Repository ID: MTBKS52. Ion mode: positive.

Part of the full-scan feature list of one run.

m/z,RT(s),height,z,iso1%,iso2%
467.430,972,1.0e1,-,-,-
526.520,973,3.9e1,-,-,-
496.479,973,3.5e1,-,-,-
551.526,973,3.1e1,-,-,-
102.129,973,2.3e1,-,-,-
511.489,973,2.2e1,-,-,-
101.007,973,1.2e1,-,-,-
508.475,973,3.9e1,-,-,-
649.626,973,2.9e1,-,-,-
556.578,973,2.9e1,-,-,-
547.492,973,2.4e1,-,-,-
483.454,973,2.0e1,-,-,-
380.333,973,1.6e1,-,-,-
577.400,973,1.2e1,-,-,-
124.089,973,1.2e1,-,-,-
565.549,974,3.7e1,-,-,-
140.995,974,2.9e1,-,-,-
632.599,974,5.2e1,-,-,-
595.586,974,4.0e1,-,-,-
585.488,974,3.2e1,-,-,-
103.954,974,2.8e1,-,-,-
690.678,974,2.7e1,-,-,-
611.626,974,2.4e1,-,-,-
692.697,974,2.4e1,-,-,-
110.017,974,2.0e1,-,-,-
341.266,974,1.8e1,-,-,-
105.952,974,1.3e1,-,-,-
182.963,975,3.9e1,-,-,-
706.712,975,1.9e1,-,-,-
142.989,975,1.5e1,-,-,-
478.433,975,1.4e1,-,-,-
660.629,975,4.5e1,-,-,-
520.477,975,3.6e1,-,-,-
666.670,975,2.8e1,-,-,-
497.477,975,1.8e1,-,-,-
707.489,975,1.7e1,-,-,-
228.191,975,9.1e0,-,-,-
588.535,976,3.9e1,-,-,-
549.518,976,2.7e1,-,-,-
217.109,976,1.8e1,-,-,-
495.323,976,1.1e1,-,-,-
648.643,976,4.7e1,-,-,-
595.594,976,3.5e1,-,-,-
609.604,976,3.3e1,-,-,-
673.618,976,2.6e1,-,-,-
525.513,976,2.3e1,-,-,-
112.518,976,2.1e1,-,-,-
401.282,977,3.5e1,-,-,-
617.578,977,2.9e1,-,-,-
429.307,977,2.5e1,-,-,-
555.562,977,2.4e1,-,-,-
518.461,977,1.9e1,-,-,-
284.910,977,1.9e1,-,-,-
141.959,977,4.8e1,-,-,-
546.481,977,3.1e1,-,-,-
549.508,977,3.0e1,-,-,-
453.783,977,2.6e1,-,-,-
519.452,977,2.1e1,-,-,-
542.564,977,2.0e1,-,-,-
559.493,977,2.0e1,-,-,-
602.546,978,4.5e1,-,-,-
647.629,978,2.4e1,-,-,-
102.125,978,2.3e1,-,-,-
223.989,978,2.3e1,-,-,-
394.338,978,1.4e1,-,-,-
241.884,978,1.1e1,-,-,-
112.087,978,8.6e0,-,-,-
551.530,978,3.1e1,-,-,-
563.529,978,2.9e1,-,-,-
704.697,978,2.6e1,-,-,-
570.578,978,2.4e1,-,-,-
145.956,978,2.2e1,-,-,-
443.331,978,2.2e1,-,-,-
658.496,978,1.6e1,-,-,-
471.341,978,1.4e1,-,-,-
184.982,979,4.8e1,-,-,-
522.494,979,3.9e1,-,-,-
508.476,979,3.6e1,-,-,-
674.648,979,3.5e1,-,-,-
539.534,979,3.2e1,-,-,-
631.585,979,2.9e1,-,-,-
371.284,979,1.8e1,-,-,-
660.639,979,4.5e1,-,-,-
630.589,979,4.4e1,-,-,-
662.644,979,4.3e1,-,-,-
553.551,979,3.3e1,-,-,-
577.549,979,2.9e1,-,-,-
506.469,979,2.6e1,-,-,-
536.511,980,4.9e1,-,-,-
607.586,980,4.8e1,-,-,-
593.582,980,3.8e1,-,-,-
498.496,980,3.1e1,-,-,-
561.518,980,2.6e1,-,-,-
556.569,980,2.2e1,-,-,-
186.979,980,2.0e1,-,-,-
558.484,980,1.9e1,-,-,-
517.436,980,1.5e1,-,-,-
692.678,980,1.5e1,-,-,-
590.554,980,5.1e1,-,-,-
633.596,980,3.1e1,-,-,-
600.530,980,2.9e1,-,-,-
509.476,980,2.1e1,-,-,-
341.271,980,2.1e1,-,-,-
339.340,980,2.1e1,-,-,-
706.700,980,1.6e1,-,-,-
335.274,980,1.4e1,-,-,-
644.595,981,4.7e1,-,-,-
574.527,981,4.7e1,-,-,-
184.986,981,4.5e1,-,-,-
635.621,981,3.5e1,-,-,-
523.492,981,3.5e1,-,-,-
637.634,981,3.1e1,-,-,-
575.520,981,1.9e1,-,-,-
708.501,981,1.3e1,-,-,-
602.559,981,4.9e1,-,-,-
593.572,981,3.8e1,-,-,-
182.189,981,3.6e1,-,-,-
527.527,981,2.1e1,-,-,-
473.337,981,2.0e1,-,-,-
470.461,981,1.2e1,-,-,-
184.983,982,4.8e1,-,-,-
616.576,982,4.2e1,-,-,-
611.609,982,3.2e1,-,-,-
506.458,982,1.8e1,-,-,-
401.291,982,3.3e1,-,-,-
586.528,982,3.3e1,-,-,-
539.523,982,2.9e1,-,-,-
385.286,982,2.6e1,-,-,-
666.699,982,2.2e1,-,-,-
495.462,982,1.6e1,-,-,-
147.936,982,1.3e1,-,-,-
544.502,982,1.1e1,-,-,-
452.401,982,1.0e1,-,-,-
614.567,983,3.6e1,-,-,-
510.504,983,3.6e1,-,-,-
678.684,983,2.9e1,-,-,-
628.562,983,2.8e1,-,-,-
583.595,983,2.3e1,-,-,-
384.342,983,2.3e1,-,-,-
541.539,983,1.7e1,-,-,-
514.528,983,1.7e1,-,-,-
579.555,983,3.7e1,-,-,-
111.516,983,2.1e1,-,-,-
726.673,983,1.7e1,-,-,-
124.087,983,1.4e1,-,-,-
129.986,983,1.3e1,-,-,-
705.525,983,1.3e1,-,-,-
660.634,984,4.3e1,-,-,-
357.259,984,4.1e1,-,-,-
508.475,984,3.3e1,-,-,-
535.503,984,2.5e1,-,-,-
494.456,984,2.4e1,-,-,-
339.345,984,2.2e1,-,-,-
494.809,984,1.6e1,-,-,-
391.275,984,1.6e1,-,-,-
165.990,984,6.7e0,-,-,-
585.497,984,1.9e1,-,-,-
105.955,984,1.5e1,-,-,-
722.672,984,1.1e1,-,-,-
402.285,984,1.0e1,-,-,-
686.656,985,3.1e1,-,-,-
313.230,985,2.9e1,-,-,-
537.509,985,2.7e1,-,-,-
556.575,985,1.9e1,-,-,-
624.638,985,4.7e1,-,-,-
588.544,985,3.8e1,-,-,-
217.104,985,2.7e1,-,-,-
542.561,985,1.9e1,-,-,-
505.446,985,1.8e1,-,-,-
223.977,985,1.4e1,-,-,-
241.886,985,9.1e0,-,-,-
616.564,986,4.2e1,-,-,-
103.957,986,2.8e1,-,-,-
519.458,986,1.9e1,-,-,-
927.253,986,1.6e1,-,-,-
486.479,986,1.2e1,-,-,-
336.319,986,1.9e1,-,-,-
341.263,986,1.9e1,-,-,-
617.563,987,3.0e1,-,-,-
656.605,987,2.7e1,-,-,-
600.542,987,2.7e1,-,-,-
533.479,987,2.2e1,-,-,-
391.288,987,2.1e1,-,-,-
509.468,987,1.9e1,-,-,-
686.644,987,2.5e1,-,-,-
498.488,987,2.5e1,-,-,-
489.321,987,1.7e1,-,-,-
424.352,987,1.6e1,-,-,-
380.331,987,1.5e1,-,-,-
113.014,987,1.4e1,-,-,-
789.598,987,1.2e1,-,-,-
610.623,988,4.9e1,-,-,-
401.284,988,3.8e1,-,-,-
521.462,988,2.3e1,-,-,-
793.544,988,2.3e1,-,-,-
273.167,988,2.0e1,-,-,-
732.710,988,1.3e1,-,-,-
733.550,988,9.9e0,-,-,-
538.530,988,5.3e1,1,56,-
574.525,988,4.3e1,-,-,-
588.536,988,4.3e1,-,-,-
676.679,988,3.5e1,-,-,-
647.613,988,3.1e1,-,-,-
642.577,988,2.7e1,-,-,-
597.612,988,2.4e1,-,-,-
599.518,988,1.3e1,-,-,-
582.457,988,1.1e1,-,-,-
747.571,988,9.1e0,-,-,-
688.668,989,2.8e1,-,-,-
102.125,989,2.5e1,-,-,-
145.957,989,1.5e1,-,-,-
715.190,989,1.4e1,-,-,-
147.930,989,1.2e1,-,-,-
650.644,989,5.2e1,-,-,-
562.522,989,4.8e1,-,-,-
540.538,989,4.5e1,-,-,-
616.555,989,4.0e1,-,-,-
520.468,989,3.0e1,-,-,-
677.659,989,2.5e1,-,-,-
647.630,989,2.4e1,-,-,-
682.608,989,1.6e1,-,-,-
637.628,990,3.2e1,-,-,-
661.638,990,2.5e1,-,-,-
537.524,990,2.5e1,-,-,-
102.088,990,2.3e1,-,-,-
105.951,990,1.2e1,-,-,-
524.511,990,4.8e1,-,-,-
534.489,990,3.8e1,-,-,-
313.237,990,3.1e1,-,-,-
445.321,990,2.8e1,-,-,-
551.529,991,3.4e1,-,-,-
569.585,991,2.5e1,-,-,-
397.317,991,2.5e1,-,-,-
520.487,991,2.4e1,-,-,-
752.677,991,7.4e0,-,-,-
184.985,991,3.5e1,-,-,-
506.465,991,2.1e1,-,-,-
570.596,991,1.9e1,-,-,-
706.519,991,1.8e1,-,-,-
434.354,991,1.2e1,-,-,-
538.521,992,5.4e1,-,-,-
565.539,992,3.6e1,-,-,-
661.481,992,2.7e1,-,-,-
659.607,992,2.0e1,-,-,-
540.549,992,3.9e1,-,-,-
385.299,992,3.3e1,-,-,-
624.183,992,2.2e1,-,-,-
516.453,992,1.2e1,-,-,-
646.604,993,4.7e1,-,-,-
607.602,993,3.0e1,-,-,-
704.698,993,2.3e1,-,-,-
690.684,993,2.2e1,-,-,-
229.135,993,1.1e1,-,-,-
638.646,993,3.4e1,-,-,-
518.465,993,2.2e1,-,-,-
484.482,993,1.9e1,-,-,-
638.206,993,1.5e1,-,-,-
111.519,993,1.4e1,-,-,-
636.634,994,4.6e1,-,-,-
609.606,994,3.9e1,-,-,-
563.531,994,2.6e1,-,-,-
495.462,994,2.3e1,-,-,-
509.488,994,2.0e1,-,-,-
687.640,994,1.8e1,-,-,-
654.556,994,1.2e1,-,-,-
634.624,994,4.8e1,-,-,-
664.666,994,3.7e1,-,-,-
577.537,994,3.4e1,-,-,-
621.616,994,3.2e1,-,-,-
628.560,994,3.0e1,-,-,-
586.519,994,2.4e1,-,-,-
671.598,994,2.0e1,-,-,-
331.202,994,1.3e1,-,-,-
664.441,994,1.1e1,-,-,-
583.480,994,1.0e1,-,-,-
406.330,995,4.3e1,-,-,-
535.480,995,2.4e1,-,-,-
643.594,995,1.9e1,-,-,-
492.443,995,1.8e1,-,-,-
555.565,995,1.5e1,-,-,-
538.526,995,5.2e1,-,-,-
522.499,995,3.6e1,-,-,-
644.602,995,3.4e1,-,-,-
637.640,995,2.5e1,-,-,-
597.609,995,2.0e1,-,-,-
105.957,995,1.6e1,-,-,-
402.286,995,1.3e1,-,-,-
145.956,995,1.2e1,-,-,-
589.549,996,2.5e1,-,-,-
495.449,996,1.9e1,-,-,-
648.634,996,4.8e1,-,-,-
146.979,996,4.2e1,-,-,-
616.573,996,4.2e1,-,-,-
540.539,996,3.9e1,-,-,-
521.474,996,3.0e1,-,-,-
560.505,996,2.8e1,-,-,-
399.300,996,2.5e1,-,-,-
763.540,996,1.9e1,-,-,-
562.525,997,4.8e1,-,-,-
674.627,997,3.6e1,-,-,-
401.283,997,3.6e1,-,-,-
567.569,997,3.4e1,-,-,-
614.549,997,3.1e1,-,-,-
529.412,997,3.1e1,-,-,-
573.503,997,2.2e1,-,-,-
751.520,997,2.1e1,-,-,-
647.617,997,3.3e1,-,-,-
553.531,997,2.7e1,-,-,-
217.102,997,2.4e1,-,-,-
587.531,997,1.9e1,-,-,-
595.590,998,3.9e1,-,-,-
401.290,998,3.0e1,-,-,-
670.620,998,2.7e1,-,-,-
688.662,998,2.7e1,-,-,-
532.468,998,2.4e1,-,-,-
612.168,998,2.1e1,-,-,-
629.575,998,2.0e1,-,-,-
480.440,998,1.5e1,-,-,-
477.418,998,9.1e0,-,-,-
554.562,999,4.2e1,1,41,-
658.615,999,3.6e1,-,-,-
638.646,999,3.5e1,-,-,-
579.565,999,3.3e1,-,-,-
141.958,999,3.0e1,-,-,-
485.366,999,2.9e1,-,-,-
702.674,999,2.7e1,-,-,-
623.616,999,2.5e1,-,-,-
184.983,999,2.4e1,-,-,-
611.614,999,2.2e1,-,-,-
636.644,999,5.0e1,-,-,-
569.579,999,2.9e1,-,-,-
397.329,999,2.5e1,-,-,-
523.485,999,2.1e1,-,-,-
720.712,999,1.5e1,-,-,-
575.404,999,1.4e1,-,-,-
557.485,1000,2.2e1,-,-,-
716.683,1000,1.7e1,-,-,-
539.525,1000,2.7e1,-,-,-
545.478,1000,2.1e1,-,-,-
136.024,1000,1.7e1,-,-,-
129.989,1000,1.5e1,-,-,-
589.534,1000,1.4e1,-,-,-
384.330,1000,1.0e1,-,-,-
736.655,1000,7.1e0,-,-,-
436.344,1001,5.1e1,-,-,-
567.558,1001,2.9e1,-,-,-
672.624,1001,2.6e1,-,-,-
694.697,1001,2.3e1,-,-,-
124.093,1001,1.0e1,-,-,-
357.257,1001,4.8e1,-,-,-
556.457,1001,1.9e1,-,-,-
527.529,1001,1.4e1,-,-,-
783.555,1002,5.0e1,-,-,-
642.583,1002,2.9e1,-,-,-
653.667,1002,1.4e1,-,-,-
659.479,1002,8.1e0,-,-,-
401.281,1002,3.4e1,-,-,-
558.500,1002,2.3e1,-,-,-
548.512,1003,3.8e1,-,-,-
628.560,1003,2.9e1,-,-,-
551.520,1003,2.6e1,-,-,-
520.480,1003,2.5e1,-,-,-
563.530,1003,2.3e1,-,-,-
570.570,1003,1.9e1,-,-,-
636.635,1003,5.1e1,-,-,-
539.512,1003,2.6e1,-,-,-
559.489,1003,2.1e1,-,-,-
527.536,1003,1.9e1,-,-,-
327.242,1003,1.7e1,-,-,-
542.426,1003,1.6e1,-,-,-
331.206,1003,1.4e1,-,-,-
554.554,1004,4.8e1,-,-,-
662.658,1004,3.9e1,-,-,-
313.237,1004,3.2e1,-,-,-
553.543,1004,2.8e1,-,-,-
648.635,1004,4.8e1,-,-,-
602.559,1004,4.1e1,-,-,-
522.495,1004,3.9e1,-,-,-
103.957,1004,2.8e1,-,-,-
678.679,1004,2.5e1,-,-,-
575.539,1004,2.4e1,-,-,-
532.478,1004,2.2e1,-,-,-
639.642,1004,1.6e1,-,-,-
136.022,1004,1.6e1,-,-,-
618.589,1005,5.1e1,-,-,-
338.345,1005,3.9e1,-,-,-
591.556,1005,2.7e1,-,-,-
691.509,1005,2.1e1,-,-,-
749.541,1005,1.2e1,-,-,-
550.531,1005,5.3e1,-,-,-
385.286,1005,3.9e1,-,-,-
565.536,1005,2.9e1,-,-,-
217.100,1005,2.7e1,-,-,-
512.515,1005,2.7e1,-,-,-
341.264,1005,2.3e1,-,-,-
604.570,1006,5.2e1,-,-,-
632.601,1006,4.5e1,-,-,-
674.642,1006,3.3e1,-,-,-
764.520,1006,1.4e1,-,-,-
616.565,1006,4.3e1,-,-,-
